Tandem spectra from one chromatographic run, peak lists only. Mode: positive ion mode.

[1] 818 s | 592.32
184.12(92), 459.31(83), 476.23(458), 477.15(418), 538.46(54), 539.41(86), 556.37(300), 557.23(413), 574.33(581), 575.25(1000)

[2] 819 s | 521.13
168.58(76), 188.90(80), 205.11(557), 253.12(67), 282.24(53), 317.16(1000), 331.08(72), 336.90(79), 387.50(67), 439.14(91), 459.23(119), 463.11(235), 475.20(160), 480.09(91), 485.57(57), 492.62(72), 502.45(52), 503.58(82)

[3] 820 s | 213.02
87.99(69), 106.77(67), 118.99(59), 119.98(57), 163.02(79), 166.80(1000), 170.26(76), 171.79(129), 177.18(123), 185.20(41), 192.04(104), 194.07(68), 195.01(583), 204.07(59), 213.08(110)

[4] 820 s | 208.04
148.11(80), 149.05(176), 163.08(64), 166.84(1000), 173.24(107), 179.96(151), 184.83(136), 186.97(98), 188.98(188), 190.09(173), 191.08(105), 208.05(60)

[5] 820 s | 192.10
117.93(41), 118.92(83), 119.93(141), 146.04(128), 148.01(85), 149.95(40), 150.87(61), 164.07(1000), 192.03(229)

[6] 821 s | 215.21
66.91(97), 95.02(78), 108.92(94), 110.96(70), 119.16(157), 121.01(125), 123.17(217), 127.09(142), 131.08(40), 134.05(39), 135.15(70), 149.95(50), 155.02(252), 157.99(51), 165.13(134), 166.98(44), 168.96(468), 170.12(80), 171.14(182), 173.10(244), 173.97(828), 186.97(43), 194.09(92), 196.97(935), 197.77(368), 199.00(122), 215.05(1000)

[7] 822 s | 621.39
177.06(398), 207.15(170), 218.83(191), 221.01(303), 265.65(230), 286.83(143), 295.67(230), 300.04(151), 309.14(104), 320.24(197), 355.38(145), 361.42(352), 370.97(95), 387.87(107), 426.89(97), 446.98(247), 449.76(139), 463.09(291), 499.04(155), 507.72(431), 514.96(98), 517.14(677), 520.95(223), 549.46(189), 550.45(93), 589.65(381), 604.23(308), 612.68(1000)

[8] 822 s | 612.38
496.24(254), 559.52(75), 576.25(146), 590.78(41), 594.33(1000), 595.17(158), 612.73(44)

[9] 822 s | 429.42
140.04(854), 289.28(50), 289.89(115), 290.39(1000), 300.13(44), 344.40(61), 351.22(41), 387.58(63), 393.12(105), 411.05(93), 411.79(68), 421.24(67)

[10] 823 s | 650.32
243.23(271), 267.47(87), 315.43(251), 418.00(41), 454.36(136), 478.64(744), 479.83(42), 552.33(1000), 570.24(619), 570.78(310), 591.57(137), 597.12(158), 604.46(124), 614.92(42), 619.11(79), 632.03(536), 633.20(202)

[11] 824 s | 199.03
66.91(159), 68.94(309), 71.02(83), 71.89(142), 78.87(116), 80.86(368), 81.94(94), 82.91(650), 85.93(154), 92.87(292), 94.91(301), 96.96(733), 97.98(69), 99.93(213), 106.96(484), 108.95(92), 110.00(86), 110.97(296), 114.01(180), 121.00(271), 124.97(111), 127.98(146), 156.12(114), 157.95(823), 163.18(115), 180.07(138), 181.14(219), 199.14(1000)

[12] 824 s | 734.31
404.36(102), 474.68(169), 595.31(177), 606.74(161), 644.39(171), 666.03(131), 672.29(341), 680.04(130), 680.79(246), 688.31(226), 691.09(225), 697.81(188), 715.75(1000), 716.32(545)

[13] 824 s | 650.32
273.53(478), 281.50(266), 356.95(120), 364.19(259), 402.33(69), 411.26(342), 432.08(358), 448.70(126), 521.30(170), 531.01(319), 532.17(942), 615.09(785), 616.39(373), 620.46(74), 621.50(66), 623.03(107), 632.96(1000), 634.47(381), 642.22(810)

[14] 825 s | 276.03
134.92(86), 159.08(176), 168.01(43), 172.04(52), 183.16(61), 189.97(66), 194.03(42), 197.03(50), 201.25(44), 215.17(428), 231.10(70), 233.68(42), 234.76(1000), 252.29(67), 258.36(138), 276.19(374)

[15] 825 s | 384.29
221.12(54), 236.35(51), 321.05(247), 348.30(40), 366.10(110), 367.06(1000), 384.31(43)

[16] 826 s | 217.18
72.89(249), 110.95(75), 126.97(464), 128.99(50), 133.02(83), 139.12(304), 141.12(69), 145.00(252), 147.00(88), 149.01(67), 155.03(49), 157.05(132), 161.37(50), 171.06(525), 172.11(209), 172.99(287), 173.62(55), 174.95(284), 175.81(609), 186.85(62), 189.09(103), 196.05(79), 197.29(142), 198.64(105), 199.21(519), 200.07(207), 205.20(119), 217.10(1000)

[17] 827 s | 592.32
306.21(41), 399.04(48), 420.01(49), 476.25(309), 524.61(94), 553.94(63), 556.26(376), 574.33(1000), 580.49(87), 582.59(203)

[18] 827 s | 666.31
199.22(528), 229.72(312), 243.57(389), 274.06(483), 326.25(212), 343.72(63), 354.42(325), 415.43(373), 422.24(474), 429.50(424), 449.76(229), 458.90(196), 470.53(722), 591.08(51), 596.17(181), 613.24(282), 614.00(244), 624.29(84), 630.33(220), 634.95(570), 637.11(584), 647.98(709), 649.01(1000), 656.89(76)

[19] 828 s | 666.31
193.12(48), 239.28(163), 287.20(81), 359.28(62), 373.33(207), 381.49(241), 400.33(161), 509.87(52), 548.35(286), 569.35(574), 577.22(86), 587.46(90), 596.00(271), 613.13(387), 619.31(700), 620.88(448), 624.71(124), 628.33(384), 630.50(159), 631.32(133), 632.08(134), 649.02(1000), 657.77(630), 658.35(561)

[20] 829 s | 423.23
174.23(40), 212.25(86), 221.06(45), 232.15(66), 239.22(393), 262.33(189), 280.14(47), 325.14(551), 326.22(99), 341.25(71), 342.06(47), 349.26(82), 353.27(1000), 354.13(249), 356.17(54), 368.25(72), 369.14(138), 373.00(123), 377.06(57), 381.79(101), 385.48(43), 386.14(304), 387.54(159), 404.74(146), 405.35(650), 413.92(52), 423.30(104)

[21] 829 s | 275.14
215.07(434), 229.22(62), 230.94(43), 233.67(75), 257.01(1000), 258.16(115)

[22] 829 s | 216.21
154.05(72), 171.12(120), 174.86(263), 180.04(50), 184.11(64), 195.27(61), 197.90(564), 199.02(1000), 215.95(274)

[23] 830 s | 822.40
459.12(181), 511.20(43), 577.69(68), 578.30(64), 606.08(1000), 804.18(279)

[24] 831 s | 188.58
129.08(46), 147.04(62), 147.90(242), 160.90(62), 165.99(66), 167.87(1000), 169.98(179), 170.97(144), 171.97(54), 176.60(262)

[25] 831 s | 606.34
177.00(486), 184.04(638), 302.79(205), 310.14(866), 384.18(400), 391.38(180), 460.99(461), 476.25(83), 479.04(484), 491.25(47), 507.75(115), 512.08(67), 519.17(627), 534.28(216), 551.28(373), 552.06(530), 552.84(314), 554.88(391), 560.38(544), 568.90(557), 570.16(296), 574.29(313), 588.05(1000)

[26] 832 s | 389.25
212.89(7), 271.09(7), 275.08(5), 278.97(23), 284.94(5), 313.22(14), 317.27(9), 328.98(11), 331.30(125), 335.24(15), 342.89(19), 352.99(11), 357.14(6), 365.18(20), 371.08(61), 389.20(1000)

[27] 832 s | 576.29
236.36(76), 293.33(42), 307.32(52), 318.58(92), 386.25(40), 399.11(238), 417.19(307), 433.15(49), 434.95(70), 442.19(889), 458.81(44), 460.10(132), 464.14(52), 477.65(43), 481.31(52), 482.34(308), 490.95(52), 499.87(84), 522.02(302), 524.77(282), 533.66(65), 540.08(786), 545.30(41), 558.22(1000)

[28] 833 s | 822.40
459.42(60), 463.01(72), 468.24(82), 577.99(175), 587.04(51), 606.19(853), 606.73(233), 607.25(1000), 655.42(130), 688.91(136), 692.88(76), 714.69(48), 805.24(190), 807.40(94)

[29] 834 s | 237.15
131.00(50), 134.95(85), 137.06(40), 149.01(64), 159.11(1000), 161.04(46), 163.05(71), 173.00(76), 177.08(339), 180.98(305), 191.19(86), 201.06(51), 219.01(430)

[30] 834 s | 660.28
293.30(93), 531.29(66), 562.23(1000), 590.40(376), 624.70(351), 629.92(488), 641.85(783), 642.40(611), 660.53(370)

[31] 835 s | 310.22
114.98(63), 222.07(60), 233.12(46), 264.09(147), 265.18(92), 268.87(404), 269.60(50), 282.11(107), 292.28(551), 293.13(1000), 295.39(48), 301.02(396), 310.24(86)

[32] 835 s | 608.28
293.10(222), 373.29(330), 390.81(43), 391.35(166), 409.21(79), 471.13(42), 474.23(271), 491.99(559), 492.52(41), 571.97(566), 578.67(60), 590.10(1000)

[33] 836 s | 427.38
128.96(261), 140.55(82), 170.81(44), 268.96(1000), 286.92(517), 315.42(52), 382.06(47), 409.20(177), 410.30(47)

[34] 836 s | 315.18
94.98(14), 159.49(19), 163.04(33), 171.18(14), 185.14(26), 197.00(23), 199.09(16), 204.97(13), 207.00(14), 209.16(36), 217.24(23), 225.12(15), 237.05(30), 237.58(19), 240.00(14), 240.92(302), 255.06(142), 257.50(45), 259.06(25), 268.14(35), 273.65(28), 279.18(45), 283.18(19), 284.21(34), 297.19(214), 298.45(72), 306.37(36), 315.16(1000)

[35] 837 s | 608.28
293.21(52), 294.29(108), 374.29(90), 391.25(41), 392.29(138), 474.09(41), 474.99(288), 491.92(52), 493.10(297), 539.51(158), 546.92(42), 551.56(75), 555.02(197), 572.20(93), 572.94(380), 581.46(51), 591.20(1000)

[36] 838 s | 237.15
131.98(41), 136.15(43), 150.11(61), 159.04(229), 160.03(1000), 162.10(57), 164.07(84), 174.06(85), 177.09(60), 177.99(456), 181.02(163), 182.04(291), 192.07(51), 196.16(46), 202.09(82), 220.08(368)

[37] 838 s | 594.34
184.12(285), 476.41(303), 478.36(271), 480.36(107), 501.87(98), 518.41(77), 532.52(81), 538.02(40), 540.31(77), 558.31(372), 559.48(52), 575.40(48), 576.23(1000), 577.09(45)

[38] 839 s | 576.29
230.25(70), 272.35(58), 319.11(121), 369.35(140), 399.34(164), 400.20(263), 405.29(106), 406.76(57), 417.23(308), 418.11(180), 436.26(96), 442.29(911), 443.23(1000), 460.01(374), 461.11(320), 483.33(82), 498.15(59), 509.58(85), 522.28(60), 523.30(614), 539.64(131), 540.32(188), 541.12(892), 558.17(648), 559.09(733), 560.48(163), 568.21(108), 568.84(200)

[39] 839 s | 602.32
318.24(47), 486.19(521), 524.75(78), 530.10(43), 540.45(46), 548.20(67), 566.28(288), 584.24(1000), 592.77(59)

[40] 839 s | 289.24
122.13(64), 142.96(122), 144.86(90), 164.85(67), 177.21(68), 187.08(127), 189.19(63), 203.08(51), 205.27(98), 208.74(157), 217.14(173), 228.92(345), 229.43(59), 231.12(68), 233.20(70), 240.23(74), 242.92(167), 244.18(98), 245.09(49), 247.21(112), 247.82(189), 248.97(83), 253.21(174), 259.60(64), 265.40(52), 271.18(1000), 272.20(86), 280.23(76)

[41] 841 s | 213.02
88.06(133), 93.95(62), 119.08(66), 121.12(47), 163.09(60), 166.85(1000), 167.39(43), 170.17(86), 171.04(53), 172.00(145), 181.01(61), 185.13(173), 194.17(66), 194.99(343), 213.01(105)

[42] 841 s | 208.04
124.07(52), 138.08(42), 146.85(52), 148.98(313), 150.29(169), 151.04(60), 152.11(55), 156.89(93), 165.18(221), 166.13(104), 166.94(1000), 180.16(162), 185.13(133), 189.98(415), 192.13(70), 195.01(60), 202.20(58), 208.21(253)

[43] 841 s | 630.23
221.90(77), 270.69(65), 277.61(42), 319.12(51), 349.32(53), 407.21(156), 431.41(1000), 449.15(88), 498.17(121), 527.25(92), 532.28(244), 584.17(44), 595.00(114), 611.67(100), 612.56(180), 613.28(60), 620.76(79)

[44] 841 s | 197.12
134.95(541), 136.95(47), 155.90(49), 161.09(165), 179.00(1000)

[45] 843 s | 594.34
184.04(235), 396.19(144), 476.16(108), 477.19(306), 478.26(138), 479.27(163), 495.82(119), 518.40(100), 520.41(127), 530.93(75), 536.64(132), 537.72(58), 539.30(118), 541.44(100), 558.33(141), 558.90(73), 559.45(270), 560.67(239), 565.62(51), 574.33(78), 576.23(379), 577.31(1000), 578.24(191), 585.93(58)

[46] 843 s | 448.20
146.73(181), 219.14(131), 255.24(94), 265.96(176), 297.34(68), 320.28(87), 333.10(123), 333.99(109), 338.23(159), 348.20(78), 350.29(97), 365.59(153), 367.21(203), 368.03(1000), 375.12(102), 385.45(177), 388.17(189), 401.96(224), 406.76(103), 409.92(185), 410.81(127), 411.82(182), 412.68(112), 416.98(614), 428.14(138), 429.16(607), 430.18(366), 439.44(349)

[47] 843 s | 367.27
115.21(44), 116.96(132), 159.07(114), 164.82(140), 174.93(224), 212.18(226), 233.11(474), 251.03(46), 255.21(104), 266.16(114), 275.23(166), 276.07(109), 289.49(82), 290.45(165), 299.20(146), 300.88(257), 305.10(91), 307.11(55), 321.02(353), 323.03(164), 330.92(93), 335.18(95), 343.03(97), 349.24(1000), 350.14(107), 357.70(80), 358.66(92), 366.96(55)

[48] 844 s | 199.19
83.06(57), 95.00(42), 97.04(85), 98.06(47), 101.17(47), 115.02(42), 121.95(74), 157.92(1000), 171.10(51), 181.09(261), 199.13(681)

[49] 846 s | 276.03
130.98(58), 196.09(61), 215.19(133), 216.08(229), 231.14(97), 232.10(44), 234.93(1000), 258.98(135), 276.08(96)

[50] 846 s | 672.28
373.30(65), 446.95(48), 454.37(62), 471.49(50), 489.38(273), 526.79(73), 552.37(89), 574.25(83), 580.29(49), 592.17(1000), 592.74(99), 613.80(151), 617.79(382), 628.66(151), 636.26(151), 641.74(179), 653.65(128), 654.37(690)

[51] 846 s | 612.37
335.38(41), 440.99(42), 496.39(267), 500.15(66), 576.37(156), 576.89(48), 582.69(42), 594.37(1000), 595.39(184)

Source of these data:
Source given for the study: sea water
Mass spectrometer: TSQ Vantage (Thermo Scientific)
Material: surface seawater
Method: reverse phase LC, TSQ Vantage SRM, ESI
Setting: coastal bay, surface water
Title: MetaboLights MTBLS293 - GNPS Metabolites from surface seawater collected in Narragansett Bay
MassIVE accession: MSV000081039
